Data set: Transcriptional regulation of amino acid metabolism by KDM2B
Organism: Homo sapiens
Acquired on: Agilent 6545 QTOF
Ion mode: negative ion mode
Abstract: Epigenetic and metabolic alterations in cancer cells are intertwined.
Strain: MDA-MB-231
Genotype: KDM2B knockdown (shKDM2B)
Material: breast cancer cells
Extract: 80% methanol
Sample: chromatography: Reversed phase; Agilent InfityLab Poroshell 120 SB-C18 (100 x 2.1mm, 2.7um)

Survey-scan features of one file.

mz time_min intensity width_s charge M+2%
177.8437 28.60 5.1e4 10 - -
179.8407 28.66 4.8e4 4 - -
163.0047 28.72 4.5e4 4 - -
177.9118 28.73 5.1e4 7 - -
131.0336 28.77 4.2e4 12 - -
130.9422 28.78 4.2e4 5 - -
163.0409 28.82 4.1e4 7 - -
179.8407 28.85 5.4e4 5 - -
116.9270 28.86 9.5e4 52 - -
130.9423 29.02 4.0e4 7 - -
131.0336 29.07 4.2e4 7 - -
116.9270 29.25 9.0e4 38 - -
151.0212 29.31 3.6e4 3 - -
163.0047 29.34 4.5e4 9 - -
130.9424 29.37 4.7e4 19 - -
179.8407 29.42 4.8e4 6 - -
131.0335 29.45 3.8e4 5 - -
163.0047 29.59 4.1e4 12 - -
179.8407 29.61 5.4e4 5 - -
117.0179 29.68 9.1e4 3 - -
131.0336 29.69 4.3e4 5 - -
179.8407 29.75 4.9e4 6 - -
